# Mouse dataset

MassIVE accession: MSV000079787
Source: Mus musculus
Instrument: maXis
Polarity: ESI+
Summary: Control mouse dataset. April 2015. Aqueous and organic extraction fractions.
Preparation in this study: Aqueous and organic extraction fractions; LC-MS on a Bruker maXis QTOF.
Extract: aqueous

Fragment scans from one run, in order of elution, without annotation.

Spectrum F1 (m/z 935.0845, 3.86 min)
      M/Z Intensity
 219.1333       999
 132.1008       542
 880.3920       334
 213.0860       278
 326.1684       269
 528.1984       232
 829.3517       230
 185.0898       204
 159.1114       199
 656.2354       198
 187.1094       178
 454.2276       173
 413.1647       169
 727.2849       160
 826.3620       148
 880.8980       147
 717.3301       144
 316.1143       143
 389.2420       143
 768.3149       143
 728.2915       141
 284.1264       135
 879.8766       133
 129.1048       132
 155.0798       131
 288.1080       128
 227.0648       127
 816.3755       125

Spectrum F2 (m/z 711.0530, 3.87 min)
      M/Z Intensity
 129.1017       999
 213.0874       679
 185.0922       461
 226.1183       414
 219.1338       355
 183.1486       269
 217.0811       219
 159.1125       179
 313.1874       175
 201.0831       148
 106.0485       147
 167.0803       147
 240.1343       146
 130.1049       143
 655.9309       141
 132.1007       140
 195.1159       131
 216.1315       131
 327.1682       131
 198.0860       127
 241.1381       123
 213.1205       121
 186.0976       114
 243.1400       114
 227.1042       113
 244.1296       111
 212.1026       110
 462.2006       110

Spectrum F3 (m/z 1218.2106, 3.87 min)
      M/Z Intensity
 476.1942       999
1218.2180       579
 882.3486       413
 213.0892       366
 185.0915       291
 227.1009       291
 477.1941       283
 454.2319       264
 371.1534       245
 326.1702       241
 795.3011       230
 993.0688       204
 458.1883       197
 591.2264       197
 325.1074       181
 648.2407       170
 635.2421       160
 543.2087       154
 816.8967       143
 883.3543       143
1147.5416       141
 490.4208       137
 884.3521       137
1069.4268       135
  77.9243       133
 726.3521       133
1214.6609       131
 214.0846       129

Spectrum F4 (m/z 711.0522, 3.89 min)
      M/Z Intensity
 129.1017       999
 213.0859       611
 185.0904       443
 226.1211       375
 216.1358       299
 219.1332       250
 585.2419       232
 217.0820       210
 106.0480       208
 240.1370       170
 227.1211       170
 195.1092       161
 387.1472       146
 313.1848       145
 183.1496       143
 344.1230       143
 442.2235       140
 197.1308       124
 130.1022       122
 308.1589       119
 215.1365       118
 171.0728       114
 414.2309       114
 139.0848       111
 544.2052       111
 243.1366       110
 159.0741       109
 244.1283       108

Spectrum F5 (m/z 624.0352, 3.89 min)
      M/Z Intensity
 622.0283       999
 540.0050       133
 477.9868        46
 558.0166        41
 475.9917        36
 624.0322        34
 393.9720        29
 455.9850        27
 413.9754        25
 541.0092        24
 415.9714        22

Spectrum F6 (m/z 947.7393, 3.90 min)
      M/Z Intensity
 316.1129       999
 387.1496       672
 227.0646       530
 245.0777       337
 288.1185       307
 301.1473       307
 388.1512       190
 317.1154       184
 700.3394       145
 289.1216       130
 159.0761       127
 258.1061       105
 129.1011       104
 215.0965       104
 486.2206       103
 102.0523       100
 943.4009        97
 240.1323        94
 171.1134        91
 219.1350        89
 143.1143        84
 217.0771        83
 187.0682        80
 169.0977        74
 487.2200        71
 228.0645        67
 502.2001        67
 230.1476        66

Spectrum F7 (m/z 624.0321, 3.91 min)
      M/Z Intensity
 622.0283       999
 540.0051       143
 477.9860        53
 558.0157        49
 475.9925        31
 393.9698        29
 624.0331        28
 413.9761        26
 455.9852        23

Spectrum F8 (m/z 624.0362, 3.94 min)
      M/Z Intensity
 622.0289       999
 540.0051       146
 558.0154        50
 477.9884        49
 475.9929        31
 393.9688        28
 624.0334        27
 455.9859        24
 413.9760        24

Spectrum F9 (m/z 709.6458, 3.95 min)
      M/Z Intensity
 129.1009       999
 185.0913       783
 106.0498       542
 216.1275       490
 213.0859       430
 226.1199       417
 217.0806       343
 183.1506       310
 222.1228       306
 648.8168       303
 313.1865       297
 443.2346       294
 585.2485       261
 101.0688       256
 326.1687       252
 205.0994       250
 244.1295       248
 368.1874       241
 497.2406       241
 689.5989       241
 130.1055       236
 199.0762       236
 208.1061       236
 157.0967       234
 132.1017       230
 211.1448       230
 240.1301       230
 471.2026       230

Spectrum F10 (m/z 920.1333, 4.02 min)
      M/Z Intensity
 213.0850       999
 185.0904       716
 476.2016       517
 326.1657       456
 230.1466       408
 183.1446       398
 454.2266       342
 455.2281       334
 147.0822       291
 241.0806       270
 448.1643       249
 526.2957       249
 340.1937       246
 524.2386       244
 343.1920       241
 356.1050       239
 442.1683       239
 214.0888       236
 344.1501       233
 617.2827       225
 511.9172       220
 203.1028       217
 188.1085       215
 415.1873       212
 356.1313       209
 920.1268       207
 344.1916       204
 268.1637       201

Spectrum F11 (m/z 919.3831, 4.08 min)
      M/Z Intensity
 213.0860       999
 185.0934       412
 326.1669       362
 183.1483       313
 454.2253       311
 298.1718       308
 214.0884       260
 231.0986       235
 528.2020       235
 568.2728       232
 129.1023       225
 227.1006       216
 226.1168       208
 694.7591       206
 413.1702       179
 242.1466       174
 460.1921       174
 879.8577       171
 343.1968       169
 497.2275       169
 695.2919       169
 455.2248       167
 806.0176       167
 216.1004       166
 502.1925       166
 589.2340       164
 639.2805       164
 476.1988       162

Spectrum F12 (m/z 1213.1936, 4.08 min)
      M/Z Intensity
 460.2015       999
 284.1307       448
 866.3375       369
1052.4594       285
 355.1583       277
 632.2486       250
 880.3884       250
 399.1525       247
 227.1008       243
 240.0960       238
 867.3366       229
 633.2520       219
 442.1885       205
 461.2079       202
 568.2643       201
 213.0860       196
 476.1945       190
 603.2122       187
 913.3998       187
 780.3160       179
1177.8396       177
 345.1409       176
 879.8902       176
 342.1294       165
 948.0947       163
 373.1378       160
 454.2276       157
 947.3973       156

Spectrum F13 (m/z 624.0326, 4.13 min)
      M/Z Intensity
 622.0283       999
 540.0060       124
 558.0144        58
 477.9892        51
 393.9698        30
 455.9860        28
 475.9931        26
 624.0323        22

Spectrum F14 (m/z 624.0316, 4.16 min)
      M/Z Intensity
 622.0288       999
 540.0049       133
 477.9872        49
 393.9701        39
 558.0148        39
 624.0320        34
 455.9854        28
 475.9940        26
 413.9773        25
 541.0093        23
 415.9710        21

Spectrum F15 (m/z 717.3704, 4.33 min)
      M/Z Intensity
 171.1479       999
 502.2437       419
 172.1507       310
 217.0802       269
 686.3625       241
 226.1077       228
 636.3126       226
 129.1007       206
 286.0918       206
 304.1120       204
 622.0337       204
 175.0710       202
 205.1154       200
 199.1460       198
 357.2084       185
 531.8303       176
 246.1347       174
 627.6405       172
 395.0358       169
 237.0894       165
 371.3975       165
 470.9694       161
 159.0870       159
 191.0873       159
 402.3038       156
 483.7139       156
 369.6809       154
 486.7213       152

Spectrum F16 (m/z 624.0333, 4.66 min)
      M/Z Intensity
 622.0289       999
 540.0058       136
 477.9882        52
 558.0153        41
 393.9685        34
 475.9927        33
 455.9884        28
 624.0310        26
 415.9755        22
 541.0056        22
 413.9803        21

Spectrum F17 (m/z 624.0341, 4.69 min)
      M/Z Intensity
 622.0298       999
 540.0063       124
 477.9893        54
 558.0154        54
 475.9924        35
 455.9867        33
 393.9708        32
 624.0298        29
 413.9758        25
 415.9733        22
 331.9565        21

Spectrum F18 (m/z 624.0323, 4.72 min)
      M/Z Intensity
 622.0290       999
 540.0060       147
 558.0186        55
 477.9871        48
 455.9873        31
 393.9709        29
 624.0386        27
 541.0024        22
 413.9763        21

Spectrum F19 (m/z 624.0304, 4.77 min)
      M/Z Intensity
 622.0295       999
 540.0048       146
 477.9900        56
 558.0151        41
 475.9937        35
 624.0363        35
 455.9870        30
 393.9692        27
 541.0070        23

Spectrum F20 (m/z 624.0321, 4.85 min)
      M/Z Intensity
 622.0295       999
 540.0056       124
 477.9883        51
 558.0167        41
 413.9774        35
 624.0313        26
 331.9544        25
 393.9716        23
 455.9868        22
 415.9723        20

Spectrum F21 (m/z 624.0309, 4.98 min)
      M/Z Intensity
 622.0287       999
 540.0071       125
 477.9897        55
 558.0151        46
 455.9873        35
 475.9889        32
 624.0380        30
 331.9568        28
 393.9726        28
 541.0084        26
 413.9759        21

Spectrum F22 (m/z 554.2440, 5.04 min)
      M/Z Intensity
 554.2454       999
 536.2392       269
 518.2195       192
 129.1009       126
 389.9733       111
 135.0299       103
 308.0843       103
 441.2252       103
 538.2322       103
 500.2139       100
 395.9424        99
 380.2678        95
 378.1943        93
 143.9374        91
 542.5367        91
 217.1249        89
 406.9359        89
 483.1234        86
 172.1106        85
 344.9643        85
 357.1276        85
 375.1891        84
 417.4129        84
 360.1843        82
 400.9400        82
 258.1461        81
 332.8559        81
 499.6003        81

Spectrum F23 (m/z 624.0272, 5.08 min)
      M/Z Intensity
 622.0287       999
 540.0046       132
 477.9880        60
 558.0165        38
 455.9883        31
 393.9702        29
 475.9911        27
 624.0294        24
 541.0080        21
 413.9756        21
 415.9685        21

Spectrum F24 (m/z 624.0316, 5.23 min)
      M/Z Intensity
 622.0291       999
 540.0043       126
 477.9898        62
 558.0146        48
 475.9931        36
 393.9693        31
 455.9868        31
 624.0297        24

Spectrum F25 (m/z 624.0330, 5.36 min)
      M/Z Intensity
 622.0287       999
 540.0060       118
 477.9872        64
 558.0144        48
 393.9694        42
 475.9933        33
 624.0364        32
 415.9729        32
 413.9807        29
 455.9855        21
 331.9525        20

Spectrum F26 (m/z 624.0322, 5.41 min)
      M/Z Intensity
 622.0284       999
 540.0057       159
 477.9903        66
 455.9843        54
 558.0142        51
 393.9700        46
 475.9939        40
 415.9751        29
 331.9524        28
 624.0287        27
 413.9782        25
 541.0104        21

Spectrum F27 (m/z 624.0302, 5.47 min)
      M/Z Intensity
 622.0297       999
 540.0064       143
 477.9891        56
 558.0165        45
 624.0294        44
 475.9904        31
 331.9502        30
 415.9714        27
 393.9718        26
 413.9801        26
 541.0090        24
 455.9856        23

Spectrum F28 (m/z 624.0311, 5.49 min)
      M/Z Intensity
 622.0289       999
 540.0071       125
 477.9885        62
 558.0164        48
 475.9951        45
 624.0333        39
 455.9888        37
 413.9766        28
 393.9691        27
 541.0120        24

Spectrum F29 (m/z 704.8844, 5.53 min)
      M/Z Intensity
 129.1021       999
 260.1038       702
 668.9056       575
 187.1461       558
 669.4103       527
 239.1471       484
 242.1454       472
 136.0730       453
 201.1224       441
 251.1475       400
 104.0525       390
 373.1848       383
 214.1531       369
 175.1157       347
 359.2050       338
 644.0016       338
 233.1594       333
 304.1120       328
 401.1682       307
 596.3445       297
 240.1332       288
 454.3112       288
 229.1194       285
 115.0478       283
 139.0880       278
 374.2004       266
 110.0701       263
 185.1242       263

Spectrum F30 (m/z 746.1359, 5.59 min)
      M/Z Intensity
 129.1003       999
 120.0769       362
 239.1492       311
 199.1083       280
 226.1160       273
 209.0915       249
 686.5663       240
 127.0822       225
 169.1319       223
 201.1215       220
 184.1055       189
 217.0838       184
 575.2953       182
 240.1346       180
 198.0889       179
 198.1215       170
 390.1662       168
 197.1246       165
 314.1426       165
 644.3561       165
 686.3714       163
 292.1317       161
 379.2090       161
 225.1452       158
 373.2135       158
 623.9326       158
 355.1611       153
 624.3477       153

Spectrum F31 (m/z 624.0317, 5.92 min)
      M/Z Intensity
 622.0297       999
 540.0057       147
 477.9880        67
 558.0145        46
 393.9693        39
 624.0333        32
 475.9919        31
 455.9860        31
 413.9780        27
 289.9420        23
 415.9715        20
 331.9560        20

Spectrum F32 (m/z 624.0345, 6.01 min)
      M/Z Intensity
 622.0295       999
 540.0062       122
 477.9878        53
 558.0165        47
 393.9692        34
 475.9944        29
 624.0356        28
 455.9860        28
 413.9775        21

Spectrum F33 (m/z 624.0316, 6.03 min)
      M/Z Intensity
 622.0289       999
 540.0045       155
 477.9892        68
 558.0181        49
 455.9854        34
 475.9927        34
 393.9718        34
 624.0347        30
 415.9725        28
 413.9753        24
 331.9541        23

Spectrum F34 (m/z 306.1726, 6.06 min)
      M/Z Intensity
 105.0000       999
 177.0232       155
 178.0195       116
 173.0178       102
 159.0145        97
 192.9517        86
 242.9540        84
 101.0388        81
 188.0403        81
 244.1747        81
 153.0037        78
 223.9552        78
 110.9767        74
 128.9797        74
 180.0381        73
 105.0236        72
 158.9372        72
 198.9778        72
 199.9532        70
 252.9475        70
  60.9934        68
 130.0312        66
 106.0017        65
 128.9571        65
 158.9942        65
 159.8763        65
 164.0861        65
 148.0420        64

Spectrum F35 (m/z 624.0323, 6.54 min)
      M/Z Intensity
 622.0291       999
 540.0068       141
 558.0139        56
 477.9902        45
 455.9890        34
 475.9933        33
 624.0332        32
 393.9705        30
 541.0096        27
 289.9449        25
 331.9542        22

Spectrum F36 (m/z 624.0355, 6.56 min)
      M/Z Intensity
 622.0287       999
 540.0055       137
 477.9906        72
 558.0150        54
 393.9702        41
 331.9537        36
 455.9879        35
 475.9938        34
 541.0060        21
 624.0298        20
 415.9753        20

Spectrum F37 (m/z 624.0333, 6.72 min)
      M/Z Intensity
 622.0294       999
 540.0049       143
 558.0145        72
 477.9873        54
 455.9870        34
 393.9708        31
 475.9951        30
 624.0332        29
 413.9766        29
 541.0066        21

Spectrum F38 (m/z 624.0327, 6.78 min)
      M/Z Intensity
 622.0292       999
 540.0034       156
 477.9900        64
 475.9923        41
 393.9713        40
 558.0145        34
 624.0329        31
 455.9899        25
 541.0022        23

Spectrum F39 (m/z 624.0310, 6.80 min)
      M/Z Intensity
 622.0284       999
 540.0060       142
 477.9896        88
 558.0150        63
 455.9849        50
 475.9929        49
 393.9728        37
 624.0332        36
 415.9715        32
 289.9411        29
 331.9518        27
 541.0061        23
 413.9767        20

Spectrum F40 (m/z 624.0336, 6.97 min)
      M/Z Intensity
 622.0287       999
 540.0051       118
 477.9883        50
 558.0157        46
 393.9711        31
 541.0085        26
 455.9906        26
 624.0326        25
 475.9930        22

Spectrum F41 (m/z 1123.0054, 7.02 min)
      M/Z Intensity
 244.0922       999
 357.1370       682
 120.0796       431
 246.1088       418
 470.2210       393
 229.0822       356
 218.1494       310
 227.0986       310
 129.1011       290
 245.0904       259
 360.1549       254
 133.0601       232
 242.1507       230
 571.2633       227
 374.1725       225
 215.1381       207
 136.0744       206
 197.1281       198
 229.1172       198
 293.1121       187
 201.1240       187
 808.4088       174
 295.1023       169
 358.1438       164
 263.1059       160
 528.2267       160
 313.1089       159
 199.1082       158

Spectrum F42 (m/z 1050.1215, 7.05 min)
      M/Z Intensity
 244.0918       999
 357.1403       500
 229.0831       435
 120.0800       432
 246.1055       405
 129.0997       304
 227.1027       291
 357.1760       277
 470.2270       244
 709.3257       242
 374.1721       235
 245.0944       229
 226.0809       204
 319.1975       201
 136.0736       198
 199.1093       193
 242.1471       189
 955.4706       186
 229.1208       169
 173.0569       167
 571.2745       165
 235.1068       156
 471.2137       153
 201.0848       150
 330.1283       145
 450.2325       142
 331.1915       136
 215.1018       133

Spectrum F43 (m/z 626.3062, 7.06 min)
      M/Z Intensity
 623.0289       999
 624.0318       731
 189.1629       248
 541.0073       222
 622.0274       196
 133.0991       147
 301.2093       138
 477.9878       131
 540.0193       131
 455.9819       129
 542.0104       122
 458.9834       118
 394.9712       114
 456.9826       111
 179.0425       103
 471.2498        99
 478.9947        99
 150.9156        95
 624.1447        95
 354.6866        94
 110.0707        90
 119.0863        90
 219.1442        90
 355.9996        90
 352.9607        88
 562.9594        88
 101.0647        87
 595.7998        87

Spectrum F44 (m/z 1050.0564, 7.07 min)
      M/Z Intensity
 244.0919       999
 357.1393       433
 120.0790       396
 229.0815       387
 246.1083       386
 136.0771       354
 470.2268       342
 227.0990       308
 199.1061       293
 245.0953       290
 218.1495       268
 235.1065       248
 129.1000       240
 709.3344       234
 955.4643       233
 581.2796       223
 216.0964       219
 133.0597       212
 227.0614       208
 228.1346       198
 226.0785       197
 312.1171       190
 183.1106       185
 187.0710       182
 259.0976       170
 250.1168       168
 486.2213       167
 159.0744       165

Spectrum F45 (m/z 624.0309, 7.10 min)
      M/Z Intensity
 622.0283       999
 540.0048       155
 477.9890        64
 558.0134        62
 475.9941        44
 415.9724        39
 624.0266        38
 331.9537        35
 455.9843        30
 413.9750        29
 393.9716        28
 351.9586        22

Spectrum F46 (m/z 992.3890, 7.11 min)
      M/Z Intensity
 229.0803       999
 244.0935       957
 470.2274       957
 246.1060       822
 120.0803       820
 136.0727       713
 227.1021       703
 199.1049       699
 357.1403       604
 231.0984       579
 129.1004       569
 133.0587       465
 216.1028       452
 319.2045       452
 312.1509       445
 488.2175       422
 581.2867       412
 203.1023       408
 374.1734       403
 808.4152       400
 114.0555       398
 326.1250       393
 278.1160       380
 555.2427       378
 344.1216       360
 571.2812       353
 358.1345       348
 225.1232       343

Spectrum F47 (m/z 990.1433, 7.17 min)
      M/Z Intensity
 244.0927       999
 120.0801       393
 246.1066       372
 227.1026       345
 136.0750       343
 129.1021       337
 229.0838       336
 349.1909       310
 326.1348       281
 360.1457       271
 231.0958       245
 357.1412       215
 171.1145       207
 216.1000       206
 330.1282       206
 197.1276       200
 199.1113       200
 358.1384       196
 159.0736       187
 374.1713       186
 226.0820       177
 536.2118       175
 581.2782       171
 183.0763       161
 475.1830       161
 455.1912       158
 288.0789       157
 138.0511       155

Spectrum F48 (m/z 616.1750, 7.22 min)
      M/Z Intensity
 616.1732       999
 557.1685       485
 558.1633       300
 296.2049       209
 527.9316       176
 402.0284       174
 425.0879       169
 519.8641       156
 559.1440       156
 455.8803       154
 458.9279       154
 460.8656       154
 473.9283       154
 145.0473       149
 396.3740       147
 514.0223       147
 474.5134       145
 390.4173       142
 510.4728       142
 614.1871       142
 417.4167       140
 459.9987       140
 498.1583       140
 409.1710       138
 486.9847       138
 285.1101       136
 460.9639       134
 471.4792       134

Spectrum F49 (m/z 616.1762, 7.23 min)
      M/Z Intensity
 616.1742       999
 557.1660       691
 558.1613       182
 614.1868        98
 510.7923        97
 506.2994        96
 601.1655        96
 481.3180        92
 499.1555        91
 414.9561        86
 492.6005        86
 445.8731        84
 452.3896        84
 516.7376        84
 250.0153        83
 307.1102        83
 393.3997        83
 219.0589        82
 245.0523        82
 438.2449        82
 485.9443        82
 110.0706        81
 486.5192        81
 136.0864        79
 270.9179        79
 332.8771        79
 470.8441        79
 484.9752        79

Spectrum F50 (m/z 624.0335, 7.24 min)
      M/Z Intensity
 622.0292       999
 540.0049       130
 477.9904        62
 558.0192        53
 475.9932        37
 455.9877        24
 624.0390        23
 413.9786        23
 541.0041        20

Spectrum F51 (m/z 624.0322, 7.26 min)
      M/Z Intensity
 622.0292       999
 540.0058       106
 477.9893        69
 558.0148        60
 475.9948        41
 455.9914        37
 541.0056        26
 393.9712        25
 624.0323        23
